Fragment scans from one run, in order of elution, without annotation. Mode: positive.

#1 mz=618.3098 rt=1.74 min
data <- data.frame(mz = c(488.280, 477.994, 540.004, 455.989, 602.019, 415.974, 253.066, 185.126, 416.236, 223.974, 352.946, 558.022, 329.954, 362.660, 199.186, 338.169, 336.088, 569.283),
  intensity = c(100, 98, 96, 69, 67, 61, 51, 50, 50, 50, 49, 48, 47, 45, 44, 44, 44, 44))

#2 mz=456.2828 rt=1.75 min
data <- data.frame(mz = c(129.103, 349.229, 258.107, 240.134, 339.206, 136.075, 354.198, 183.153, 310.176, 241.132, 140.068, 356.237, 173.093, 201.087, 101.073, 130.106, 222.122, 340.210),
  intensity = c(100, 60, 57, 52, 39, 38, 32, 31, 30, 29, 29, 29, 29, 28, 25, 25, 25, 24))

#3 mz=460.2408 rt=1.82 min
data <- data.frame(mz = c(258.108, 129.067, 173.091, 136.079, 132.101, 102.058, 230.116, 101.077, 155.083, 201.086, 283.129, 203.138, 157.136, 145.096, 143.117, 222.076, 129.101, 228.131),
  intensity = c(100, 91, 42, 39, 39, 38, 37, 31, 29, 26, 26, 24, 23, 21, 20, 20, 19, 19))

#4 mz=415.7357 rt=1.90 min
data <- data.frame(mz = c(185.165, 129.103, 157.097, 284.124, 226.119, 185.092, 213.160, 244.129, 141.103, 169.097, 209.093, 248.160, 238.118, 412.218, 371.155, 266.142, 186.167, 256.128),
  intensity = c(100, 92, 52, 49, 46, 34, 31, 25, 25, 23, 22, 19, 19, 17, 17, 16, 14, 13))

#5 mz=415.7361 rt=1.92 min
data <- data.frame(mz = c(185.165, 129.103, 284.124, 157.098, 226.118, 185.092, 244.129, 213.160, 141.103, 248.160, 209.092, 169.098, 256.130, 371.155, 363.188, 238.119, 412.218, 186.167),
  intensity = c(100, 91, 63, 52, 46, 37, 37, 25, 25, 24, 23, 22, 22, 20, 19, 18, 15, 11))

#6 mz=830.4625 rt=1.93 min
data <- data.frame(mz = c(830.461, 531.278, 618.305, 284.125, 248.158, 412.214, 371.160, 256.129, 129.104, 213.161, 583.306, 363.184, 413.220, 300.203, 244.124, 157.101, 499.254, 812.445),
  intensity = c(100, 60, 32, 28, 22, 21, 20, 15, 15, 13, 12, 12, 12, 11, 11, 11, 10, 10))

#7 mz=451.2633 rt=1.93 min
data <- data.frame(mz = c(209.102, 110.072, 192.076, 213.086, 230.111, 129.102, 308.172, 136.082, 181.109, 166.061, 352.167, 201.125, 237.129, 209.139, 207.106, 178.130, 188.085, 341.232),
  intensity = c(100, 41, 36, 33, 33, 31, 29, 24, 22, 20, 18, 18, 17, 15, 15, 14, 14, 14))

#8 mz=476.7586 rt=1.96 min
data <- data.frame(mz = c(237.137, 258.150, 110.072, 166.060, 147.116, 240.130, 276.161, 223.152, 352.203, 199.107, 251.153, 209.139, 318.700, 356.143, 158.049, 164.118, 167.056, 157.098),
  intensity = c(100, 58, 52, 50, 40, 33, 32, 30, 29, 29, 27, 27, 27, 26, 25, 23, 23, 21))

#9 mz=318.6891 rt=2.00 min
data <- data.frame(mz = c(136.076, 129.103, 110.072, 119.050, 166.061, 240.135, 147.044, 237.135, 239.150, 251.148, 91.055, 137.079, 222.122, 181.097, 209.136, 223.154, 130.088, 220.108),
  intensity = c(100, 77, 36, 34, 25, 22, 20, 16, 16, 14, 13, 13, 12, 11, 10, 10, 9, 9))

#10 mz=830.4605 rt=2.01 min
data <- data.frame(mz = c(830.458, 531.278, 284.122, 412.219, 618.310, 248.161, 532.280, 185.163, 213.159, 813.461, 413.224, 129.103, 244.126, 583.316, 169.100, 367.224, 256.127, 371.155),
  intensity = c(100, 30, 27, 18, 15, 15, 15, 14, 13, 11, 11, 10, 9, 9, 9, 9, 8, 7))

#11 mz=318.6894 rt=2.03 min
data <- data.frame(mz = c(136.076, 129.103, 110.072, 237.134, 119.050, 166.061, 147.044, 239.148, 220.109, 223.155, 251.149, 258.146, 91.056, 240.134, 209.139, 164.118, 130.088, 199.107),
  intensity = c(100, 71, 49, 35, 27, 25, 22, 18, 18, 15, 14, 13, 13, 13, 13, 13, 9, 9))

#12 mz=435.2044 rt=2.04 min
data <- data.frame(mz = c(173.129, 187.107, 201.126, 174.133, 176.107, 120.082, 233.151, 221.125, 128.107, 129.103, 101.073, 215.139, 275.134, 375.186, 110.071, 171.116, 209.095, 216.140),
  intensity = c(100, 53, 26, 19, 18, 15, 12, 11, 10, 9, 9, 9, 7, 7, 6, 6, 6, 6))

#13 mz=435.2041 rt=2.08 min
data <- data.frame(mz = c(173.128, 187.107, 201.122, 176.105, 120.082, 174.131, 233.146, 215.139, 101.071, 187.143, 221.126, 128.108, 136.076, 129.105, 157.130, 199.107, 188.110, 311.135),
  intensity = c(100, 37, 37, 23, 21, 19, 17, 14, 13, 12, 12, 10, 10, 10, 8, 7, 7, 7))

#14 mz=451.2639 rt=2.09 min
data <- data.frame(mz = c(209.104, 181.107, 192.075, 110.071, 230.112, 308.170, 136.086, 166.062, 210.109, 138.066, 226.116, 237.130, 251.153, 231.112, 423.207, 169.096, 289.136, 111.075),
  intensity = c(100, 48, 38, 36, 35, 27, 20, 20, 16, 15, 15, 14, 14, 13, 12, 12, 12, 12))

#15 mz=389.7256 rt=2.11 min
data <- data.frame(mz = c(136.075, 129.103, 207.112, 239.148, 240.135, 356.234, 159.113, 119.047, 205.116, 157.134, 181.097, 244.125, 171.117, 120.081, 118.086, 130.106, 143.118, 222.125),
  intensity = c(100, 40, 21, 20, 18, 12, 10, 10, 9, 9, 8, 8, 8, 8, 7, 7, 7, 7))

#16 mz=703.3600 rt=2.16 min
data <- data.frame(mz = c(286.139, 231.098, 357.176, 234.107, 171.109, 371.194, 258.108, 400.215, 470.260, 329.185, 332.145, 703.369, 355.166, 201.126, 343.197, 287.142, 383.161, 571.303),
  intensity = c(100, 100, 84, 78, 57, 45, 41, 37, 36, 35, 33, 33, 29, 29, 28, 27, 26, 25))

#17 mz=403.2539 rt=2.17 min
data <- data.frame(mz = c(157.133, 173.127, 185.129, 201.124, 171.114, 185.166, 401.294, 136.076, 137.090, 120.070, 219.134, 203.136, 158.090, 225.170, 128.109, 162.090, 269.111, 110.071),
  intensity = c(100, 81, 78, 30, 22, 22, 21, 20, 20, 20, 20, 19, 19, 19, 19, 18, 17, 17))

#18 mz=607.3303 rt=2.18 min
data <- data.frame(mz = c(270.144, 171.077, 271.149, 215.138, 213.161, 207.098, 189.088, 288.157, 302.170, 502.285, 258.108, 284.167, 187.147, 129.105, 270.181, 314.213, 242.147, 328.147),
  intensity = c(100, 50, 34, 30, 28, 22, 21, 21, 20, 20, 16, 15, 15, 14, 14, 14, 13, 13))

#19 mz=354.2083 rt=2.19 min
data <- data.frame(mz = c(136.076, 129.103, 240.134, 239.149, 147.045, 119.050, 339.202, 207.112, 137.080, 130.104, 222.124, 181.097, 91.057, 321.192),
  intensity = c(100, 37, 18, 17, 12, 12, 10, 9, 9, 6, 5, 5, 5, 4))

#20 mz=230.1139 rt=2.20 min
data <- data.frame(mz = c(158.097, 143.074, 168.083, 130.065, 146.062, 144.081, 156.080, 157.086, 167.071, 118.066, 169.085, 141.067, 159.100, 188.067, 102.062, 140.081, 154.064, 215.104),
  intensity = c(100, 44, 35, 32, 18, 17, 17, 16, 12, 12, 10, 8, 7, 7, 6, 6, 6, 6))

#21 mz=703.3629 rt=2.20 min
data <- data.frame(mz = c(231.098, 286.138, 357.174, 258.108, 234.109, 343.124, 371.190, 474.219, 425.232, 442.269, 470.260, 326.103, 456.208, 185.128, 300.158, 329.179, 383.153, 553.301),
  intensity = c(100, 93, 57, 50, 32, 24, 24, 24, 23, 23, 22, 22, 22, 22, 21, 20, 19, 19))

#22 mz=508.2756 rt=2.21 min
data <- data.frame(mz = c(508.276, 437.235, 340.178, 143.119, 438.240, 171.113, 129.101, 201.125, 284.125, 284.198, 419.220, 196.834, 226.119, 187.145, 340.228, 490.252, 407.228, 95.066),
  intensity = c(100, 54, 32, 32, 24, 22, 21, 18, 17, 16, 15, 15, 15, 15, 14, 14, 14, 13))

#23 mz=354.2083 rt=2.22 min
data <- data.frame(mz = c(136.076, 129.103, 239.150, 240.134, 137.078, 119.050, 207.112, 181.097, 128.081, 222.121, 147.044, 210.158, 339.202, 183.149, 202.085, 256.165),
  intensity = c(100, 50, 25, 20, 17, 14, 13, 9, 7, 7, 7, 6, 6, 5, 4, 4))

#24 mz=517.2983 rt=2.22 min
data <- data.frame(mz = c(270.144, 186.086, 171.076, 216.097, 189.086, 215.139, 158.093, 171.149, 228.136, 311.171, 233.151, 287.136, 187.146, 199.145, 173.128, 288.156, 185.164, 197.129),
  intensity = c(100, 71, 59, 59, 51, 49, 46, 40, 39, 38, 36, 35, 34, 33, 33, 29, 27, 26))

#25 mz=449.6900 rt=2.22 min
data <- data.frame(mz = c(209.104, 209.140, 110.072, 230.114, 192.077, 181.109, 213.087, 166.063, 308.168, 423.201, 136.088, 244.129, 143.119, 129.104, 191.101, 352.163, 210.106, 231.115),
  intensity = c(100, 39, 37, 35, 35, 32, 31, 20, 16, 15, 12, 12, 11, 11, 11, 10, 10, 9))

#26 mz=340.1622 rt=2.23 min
data <- data.frame(mz = c(120.082, 207.112, 130.086, 162.093, 171.111, 248.162, 129.104, 144.078, 147.113, 181.097, 179.087, 115.053, 232.121, 220.109, 138.071, 153.102, 230.146, 239.141),
  intensity = c(100, 64, 56, 52, 38, 37, 32, 29, 29, 22, 20, 20, 20, 20, 19, 19, 18, 17))

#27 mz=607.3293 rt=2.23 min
data <- data.frame(mz = c(270.144, 189.087, 288.154, 171.077, 207.099, 215.139, 401.235, 271.147, 187.143, 314.205, 502.290, 213.154, 185.166, 244.129, 116.070, 289.159, 296.195, 522.026),
  intensity = c(100, 42, 34, 30, 29, 25, 25, 19, 18, 18, 17, 17, 16, 16, 15, 15, 15, 14))

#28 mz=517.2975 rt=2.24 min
data <- data.frame(mz = c(270.144, 171.076, 171.149, 189.087, 158.093, 215.139, 288.157, 228.132, 216.096, 173.130, 185.164, 197.128, 161.092, 129.103, 199.144, 186.088, 311.171, 187.144),
  intensity = c(100, 88, 59, 57, 47, 47, 45, 45, 43, 41, 40, 39, 34, 33, 32, 32, 31, 30))

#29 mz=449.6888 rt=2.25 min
data <- data.frame(mz = c(209.103, 110.072, 230.114, 192.076, 166.061, 181.109, 209.140, 136.087, 308.169, 423.201, 213.087, 237.137, 138.067, 133.063, 143.117, 210.104, 219.123, 129.103),
  intensity = c(100, 29, 29, 27, 22, 22, 21, 14, 14, 13, 11, 10, 8, 8, 7, 7, 7, 7))

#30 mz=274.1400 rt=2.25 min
data <- data.frame(mz = c(188.070, 170.060, 146.060, 159.092, 132.081, 129.104, 130.066, 144.081, 110.071, 156.078, 131.071, 142.065, 171.063, 115.054, 212.099, 157.076, 117.059, 143.074),
  intensity = c(100, 78, 53, 52, 49, 23, 20, 19, 17, 16, 13, 13, 12, 12, 12, 12, 11, 11))

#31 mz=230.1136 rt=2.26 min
data <- data.frame(mz = c(158.096, 143.074, 168.081, 156.081, 157.087, 144.079, 118.068, 130.066, 214.087, 146.060, 154.064, 188.074, 170.100, 142.072, 145.929, 170.060, 169.084, 155.062),
  intensity = c(100, 40, 27, 24, 23, 20, 18, 14, 13, 13, 13, 11, 9, 9, 8, 7, 7, 7))

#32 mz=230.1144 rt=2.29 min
data <- data.frame(mz = c(158.096, 143.072, 168.079, 159.101, 130.067, 144.080, 156.081, 154.063, 118.065, 157.089, 188.072, 146.059, 196.075, 132.082, 167.072, 170.093, 169.085, 168.951),
  intensity = c(100, 58, 44, 29, 24, 22, 21, 19, 16, 14, 9, 9, 9, 9, 9, 7, 6, 6))

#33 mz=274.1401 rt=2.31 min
data <- data.frame(mz = c(170.060, 132.080, 188.070, 146.061, 142.064, 130.066, 171.064, 159.092, 129.103, 196.108, 117.057, 144.081, 115.056, 210.157, 156.076, 147.064, 267.190, 143.075),
  intensity = c(100, 60, 55, 35, 34, 24, 23, 23, 21, 19, 16, 15, 15, 15, 13, 13, 10, 10))

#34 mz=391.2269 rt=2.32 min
data <- data.frame(mz = c(129.103, 136.076, 207.113, 239.149, 185.166, 240.134, 141.103, 157.098, 181.097, 120.081, 226.119, 137.079, 147.113, 169.098, 321.193, 222.120, 119.050, 244.128),
  intensity = c(100, 99, 27, 23, 21, 21, 18, 16, 15, 15, 13, 13, 12, 11, 11, 10, 10, 10))

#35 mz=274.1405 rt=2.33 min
data <- data.frame(mz = c(170.061, 132.082, 188.071, 129.103, 159.092, 146.060, 130.068, 144.082, 141.102, 115.056, 142.066, 171.090, 117.059, 171.061, 110.073, 118.066, 140.050, 160.090),
  intensity = c(100, 70, 60, 57, 50, 48, 34, 29, 24, 23, 22, 19, 19, 18, 17, 12, 12, 12))

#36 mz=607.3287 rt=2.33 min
data <- data.frame(mz = c(270.144, 189.088, 288.156, 401.236, 271.149, 171.075, 207.095, 110.073, 185.167, 320.181, 474.297, 215.140, 201.125, 242.151, 502.284, 284.166, 251.151, 289.157),
  intensity = c(100, 59, 47, 31, 29, 28, 27, 25, 23, 22, 19, 18, 16, 15, 15, 15, 14, 14))

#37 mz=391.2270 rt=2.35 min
data <- data.frame(mz = c(129.102, 136.076, 207.113, 157.097, 239.150, 240.136, 185.164, 147.113, 141.102, 226.117, 130.087, 137.081, 169.096, 181.096, 209.092, 185.089, 186.123, 360.224),
  intensity = c(100, 74, 30, 20, 20, 19, 19, 19, 18, 16, 15, 15, 14, 13, 12, 12, 11, 11))

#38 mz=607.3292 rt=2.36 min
data <- data.frame(mz = c(270.143, 189.086, 288.154, 171.076, 401.240, 215.138, 185.163, 161.093, 223.152, 242.150, 302.168, 213.161, 502.282, 251.148, 110.069, 207.099, 320.186, 271.147),
  intensity = c(100, 59, 59, 48, 39, 39, 25, 24, 24, 22, 21, 21, 21, 21, 20, 19, 17, 15))

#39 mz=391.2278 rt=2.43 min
data <- data.frame(mz = c(129.103, 185.165, 141.103, 157.097, 226.119, 147.113, 216.098, 136.075, 207.113, 244.128, 169.096, 284.123, 354.175, 130.087, 185.091, 186.123, 120.081, 173.129),
  intensity = c(100, 39, 36, 34, 30, 30, 29, 28, 28, 20, 19, 19, 19, 19, 18, 17, 16, 16))

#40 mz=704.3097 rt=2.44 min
data <- data.frame(mz = c(231.097, 286.139, 456.207, 357.175, 470.261, 332.142, 258.108, 171.112, 355.158, 371.187, 329.183, 474.218, 234.109, 383.155, 343.122, 440.206, 442.265, 215.139),
  intensity = c(100, 41, 31, 31, 26, 24, 21, 18, 18, 15, 13, 13, 13, 11, 11, 11, 11, 11))

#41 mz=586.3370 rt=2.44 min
data <- data.frame(mz = c(185.164, 213.159, 147.115, 480.260, 185.094, 436.743, 129.100, 284.120, 371.156, 157.096, 586.338, 480.764, 360.224, 141.103, 437.246, 173.131, 212.136, 481.256),
  intensity = c(100, 74, 31, 29, 25, 24, 22, 22, 20, 20, 19, 18, 17, 16, 15, 14, 13, 13))

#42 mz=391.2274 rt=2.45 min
data <- data.frame(mz = c(129.103, 141.102, 157.097, 226.118, 147.113, 185.164, 244.128, 207.112, 169.098, 130.087, 284.124, 216.097, 120.082, 173.127, 185.092, 136.076, 209.091, 246.181),
  intensity = c(100, 39, 34, 34, 34, 33, 26, 24, 24, 23, 20, 19, 19, 19, 18, 17, 16, 15))

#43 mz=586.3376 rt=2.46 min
data <- data.frame(mz = c(185.164, 213.158, 436.744, 437.246, 480.263, 129.103, 185.088, 157.099, 141.103, 461.267, 130.088, 586.341, 300.184, 315.163, 186.167, 169.097, 201.124, 499.262),
  intensity = c(100, 95, 50, 43, 34, 32, 31, 22, 22, 22, 21, 21, 21, 19, 18, 18, 18, 18))

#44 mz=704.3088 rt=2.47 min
data <- data.frame(mz = c(231.097, 286.139, 357.177, 456.206, 234.106, 258.107, 470.261, 371.191, 171.112, 329.183, 442.265, 355.160, 383.153, 332.143, 171.078, 474.219, 571.306, 183.112),
  intensity = c(100, 69, 44, 37, 25, 24, 24, 23, 20, 20, 19, 17, 15, 15, 14, 14, 14, 13))

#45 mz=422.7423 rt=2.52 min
data <- data.frame(mz = c(129.102, 185.164, 244.130, 226.119, 157.099, 209.139, 284.124, 213.160, 185.091, 110.072, 169.098, 141.103, 186.168, 262.177, 238.122, 412.218, 209.093, 273.152),
  intensity = c(100, 99, 55, 48, 47, 39, 37, 32, 31, 31, 29, 28, 26, 25, 24, 23, 21, 20))

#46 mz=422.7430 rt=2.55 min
data <- data.frame(mz = c(185.164, 129.103, 226.119, 244.130, 209.092, 209.137, 110.071, 185.093, 157.097, 227.122, 273.149, 141.102, 213.160, 284.124, 371.162, 169.097, 184.108, 262.175),
  intensity = c(100, 84, 65, 41, 40, 36, 35, 34, 28, 28, 26, 25, 25, 24, 21, 19, 18, 18))

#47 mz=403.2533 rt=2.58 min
data <- data.frame(mz = c(159.092, 172.071, 245.092, 187.144, 144.081, 155.045, 132.082, 169.096, 170.060, 203.138, 183.112, 160.095, 127.050, 173.129, 226.118, 141.103, 215.141, 246.098),
  intensity = c(100, 59, 55, 48, 36, 31, 29, 22, 20, 19, 17, 17, 17, 17, 16, 15, 14, 12))

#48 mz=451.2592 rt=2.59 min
data <- data.frame(mz = c(143.119, 129.103, 306.159, 243.125, 110.072, 244.128, 171.114, 159.090, 284.126, 248.157, 201.112, 260.154, 136.078, 156.076, 436.200, 141.102, 153.100, 184.106),
  intensity = c(100, 82, 57, 50, 48, 47, 43, 42, 41, 30, 29, 28, 27, 27, 27, 26, 26, 25))

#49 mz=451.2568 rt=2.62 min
data <- data.frame(mz = c(129.103, 143.118, 159.090, 171.113, 244.127, 110.072, 141.102, 306.158, 156.076, 284.122, 226.119, 243.124, 209.141, 157.097, 412.217, 209.097, 112.086, 248.160),
  intensity = c(100, 84, 64, 46, 46, 43, 42, 36, 34, 33, 30, 27, 25, 25, 24, 24, 24, 21))

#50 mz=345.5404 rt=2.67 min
data <- data.frame(mz = c(110.073, 166.060, 237.134, 209.102, 181.108, 192.076, 220.108, 209.139, 136.086, 253.164, 129.103, 290.158, 251.148, 211.152, 141.104, 223.155, 148.086, 224.160),
  intensity = c(100, 54, 38, 34, 25, 19, 16, 14, 12, 12, 12, 12, 11, 10, 9, 9, 8, 8))

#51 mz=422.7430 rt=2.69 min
data <- data.frame(mz = c(129.103, 185.165, 185.092, 226.119, 284.123, 157.097, 244.128, 213.159, 141.103, 412.217, 209.093, 273.148, 167.083, 371.155, 262.176, 256.128, 169.097, 186.170),
  intensity = c(100, 89, 52, 51, 50, 48, 42, 38, 31, 24, 23, 22, 21, 20, 20, 19, 19, 18))

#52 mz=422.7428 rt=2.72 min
data <- data.frame(mz = c(129.103, 185.165, 157.098, 284.124, 226.119, 244.128, 185.092, 141.103, 213.158, 169.097, 262.175, 371.155, 209.091, 256.129, 238.117, 412.217, 209.140, 273.150),
  intensity = c(100, 89, 52, 52, 36, 35, 34, 25, 24, 21, 21, 17, 16, 16, 15, 15, 13, 13))

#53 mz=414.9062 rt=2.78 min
data <- data.frame(mz = c(129.102, 185.165, 157.098, 169.096, 216.098, 185.091, 284.124, 226.117, 218.148, 213.159, 244.130, 201.123, 141.103, 186.123, 173.129, 315.168, 167.079, 186.087),
  intensity = c(100, 48, 32, 26, 26, 24, 24, 20, 20, 19, 19, 18, 17, 14, 14, 13, 12, 12))

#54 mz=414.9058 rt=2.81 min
data <- data.frame(mz = c(129.102, 185.165, 157.098, 284.124, 185.091, 218.149, 244.128, 141.102, 216.097, 226.118, 169.097, 237.133, 201.123, 213.159, 209.091, 173.128, 166.060, 110.072),
  intensity = c(100, 40, 27, 26, 25, 23, 21, 20, 19, 19, 19, 18, 17, 14, 12, 12, 11, 11))

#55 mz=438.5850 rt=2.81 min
data <- data.frame(mz = c(129.102, 185.164, 185.091, 237.134, 157.098, 141.103, 284.124, 110.072, 216.101, 166.058, 213.159, 209.135, 289.183, 226.119, 244.129, 169.095, 173.127, 136.074),
  intensity = c(100, 66, 30, 28, 27, 24, 21, 21, 20, 18, 18, 18, 18, 18, 17, 17, 15, 14))

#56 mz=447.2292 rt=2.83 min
data <- data.frame(mz = c(217.118, 207.113, 156.077, 129.103, 253.128, 120.081, 235.117, 237.124, 162.092, 110.072, 199.107, 265.118, 144.080, 254.130, 230.149),
  intensity = c(100, 48, 39, 29, 26, 26, 19, 13, 12, 10, 6, 6, 5, 5, 4))

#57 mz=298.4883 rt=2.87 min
data <- data.frame(mz = c(156.077, 110.072, 120.081, 136.076, 129.103, 235.120, 253.129, 202.121, 103.055, 119.050, 237.122, 151.086, 157.080, 186.127, 167.119, 230.149, 162.104, 166.060),
  intensity = c(100, 81, 67, 48, 31, 30, 15, 11, 11, 10, 10, 9, 9, 9, 8, 7, 6, 6))

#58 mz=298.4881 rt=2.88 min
data <- data.frame(mz = c(156.077, 110.072, 120.082, 136.076, 129.103, 235.118, 253.128, 103.055, 202.121, 119.049, 237.122, 162.102, 167.117, 230.148, 151.086, 212.139, 137.078, 157.080),
  intensity = c(100, 79, 71, 46, 32, 24, 16, 13, 11, 11, 11, 10, 9, 9, 8, 8, 8, 7))

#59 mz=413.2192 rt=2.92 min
data <- data.frame(mz = c(237.134, 166.060, 110.071, 350.217, 148.061, 251.147, 220.108, 130.050, 227.101, 129.102, 209.140, 380.190, 238.138, 136.075, 290.162, 212.138, 223.153, 185.093),
  intensity = c(100, 61, 46, 43, 35, 31, 27, 26, 21, 20, 20, 16, 16, 16, 14, 13, 13, 12))

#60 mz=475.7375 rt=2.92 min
data <- data.frame(mz = c(110.071, 131.082, 156.077, 227.115, 209.102, 298.136, 129.103, 159.075, 201.124, 473.197, 453.210, 223.152, 364.168, 316.148, 229.118, 328.153, 187.145, 181.106),
  intensity = c(100, 89, 57, 47, 44, 29, 28, 27, 25, 25, 23, 22, 22, 19, 19, 18, 18, 17))

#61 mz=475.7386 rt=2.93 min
data <- data.frame(mz = c(131.082, 110.072, 156.077, 159.076, 227.115, 209.102, 364.171, 453.207, 229.117, 201.122, 181.104, 316.153, 425.212, 143.118, 178.132, 322.188, 157.134, 298.135),
  intensity = c(100, 90, 66, 58, 47, 42, 36, 35, 24, 23, 22, 21, 20, 20, 19, 17, 17, 17))

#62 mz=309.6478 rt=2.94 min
data <- data.frame(mz = c(120.082, 110.072, 156.077, 201.123, 103.055, 243.108, 225.098, 121.084, 156.101, 157.080, 141.102, 166.062, 111.074, 197.102, 179.091, 152.081, 184.098),
  intensity = c(100, 67, 60, 30, 29, 17, 16, 13, 9, 7, 6, 6, 5, 5, 5, 5, 4))

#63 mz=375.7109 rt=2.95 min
data <- data.frame(mz = c(120.082, 200.139, 129.103, 141.102, 186.126, 155.118, 183.113, 103.055, 121.085, 166.086, 259.177, 294.177, 252.171, 168.113, 237.123, 277.153, 156.078, 280.166),
  intensity = c(100, 34, 31, 18, 16, 14, 12, 10, 10, 10, 9, 9, 8, 8, 8, 8, 7, 7))

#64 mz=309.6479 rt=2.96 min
data <- data.frame(mz = c(120.081, 110.072, 156.077, 103.055, 201.123, 243.108, 121.085, 225.097, 156.100, 179.093, 157.081, 197.103, 141.102, 152.082),
  intensity = c(100, 54, 50, 25, 22, 16, 10, 10, 7, 6, 5, 5, 4, 4))

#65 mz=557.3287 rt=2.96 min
data <- data.frame(mz = c(187.107, 171.113, 143.118, 274.139, 201.122, 284.196, 371.226, 188.110, 157.097, 185.092, 275.140, 172.115, 173.128, 285.201, 167.082, 185.163),
  intensity = c(100, 39, 34, 30, 18, 16, 14, 13, 11, 9, 6, 5, 5, 5, 5, 4))

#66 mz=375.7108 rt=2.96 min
data <- data.frame(mz = c(120.081, 200.138, 129.102, 186.126, 103.054, 155.117, 183.113, 141.103, 121.085, 252.168, 168.114, 136.077, 185.130, 280.165, 259.174, 167.083, 156.078, 166.085),
  intensity = c(100, 26, 25, 18, 16, 16, 16, 14, 9, 8, 8, 7, 7, 7, 6, 6, 6, 6))

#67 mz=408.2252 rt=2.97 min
data <- data.frame(mz = c(129.103, 226.155, 143.118, 246.181, 343.233, 189.068, 171.113, 104.053, 120.080, 306.143, 136.076, 155.118, 303.111, 244.163, 203.122, 344.236, 153.103, 127.049),
  intensity = c(100, 99, 96, 53, 44, 24, 23, 18, 18, 17, 16, 14, 14, 13, 11, 11, 10, 9))

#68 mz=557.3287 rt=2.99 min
data <- data.frame(mz = c(187.108, 171.112, 143.118, 274.139, 284.196, 201.122, 371.227, 185.092, 157.097, 188.110, 372.227, 213.158, 173.128, 172.117, 328.188, 285.200),
  intensity = c(100, 36, 36, 24, 19, 16, 13, 10, 9, 9, 5, 5, 4, 4, 4, 4))

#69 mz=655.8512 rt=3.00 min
data <- data.frame(mz = c(237.134, 166.061, 350.216, 220.107, 110.072, 209.138, 251.149, 238.135, 356.145, 129.103, 451.263, 240.133, 199.105, 258.144, 484.243, 223.155, 352.195, 655.851),
  intensity = c(100, 50, 37, 33, 29, 22, 21, 17, 17, 17, 16, 14, 13, 12, 11, 11, 10, 10))

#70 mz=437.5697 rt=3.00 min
data <- data.frame(mz = c(237.134, 166.062, 110.072, 129.103, 220.108, 120.066, 350.218, 209.140, 251.150, 227.101, 199.107, 223.155, 180.113, 102.055, 164.118, 352.198, 240.133, 238.135),
  intensity = c(100, 61, 50, 33, 29, 24, 23, 22, 22, 21, 20, 17, 13, 12, 12, 12, 10, 10))

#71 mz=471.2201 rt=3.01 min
data <- data.frame(mz = c(120.082, 129.101, 173.129, 110.072, 187.110, 181.099, 166.058, 200.136, 136.078, 143.118, 244.130, 201.120, 146.060, 237.135, 293.134, 166.084, 471.227, 156.077),
  intensity = c(100, 77, 55, 54, 46, 45, 42, 40, 40, 33, 33, 32, 31, 28, 26, 26, 25, 23))

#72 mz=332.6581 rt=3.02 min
data <- data.frame(mz = c(156.077, 136.076, 110.072, 235.119, 120.081, 253.129, 237.123, 174.091, 192.102, 135.069, 157.079, 137.079, 119.049, 193.098, 185.164, 207.124, 173.128, 162.102),
  intensity = c(100, 57, 54, 28, 22, 21, 19, 13, 12, 12, 9, 8, 7, 6, 5, 4, 4, 4))

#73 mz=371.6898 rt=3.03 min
data <- data.frame(mz = c(156.077, 110.072, 131.082, 120.081, 269.160, 159.077, 176.107, 183.112, 157.134, 298.139, 251.149, 201.124, 316.148, 157.080, 141.104, 175.070, 157.062, 155.117),
  intensity = c(100, 63, 35, 17, 11, 8, 8, 7, 6, 5, 5, 5, 5, 5, 5, 4, 4, 4))

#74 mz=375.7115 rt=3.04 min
data <- data.frame(mz = c(120.082, 200.140, 129.103, 141.102, 155.118, 183.112, 186.126, 103.055, 121.085, 252.171, 259.176, 168.113, 139.087, 269.162, 221.128, 169.097, 280.164, 138.091),
  intensity = c(100, 26, 25, 16, 14, 14, 12, 12, 11, 10, 8, 8, 6, 6, 6, 5, 5, 5))

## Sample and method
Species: Homo sapiens
Acquired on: maXis
Study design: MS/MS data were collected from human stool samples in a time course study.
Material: stool
Method: maXis instrument, MS/MS
Dataset: Human Stool Study from Human Stool
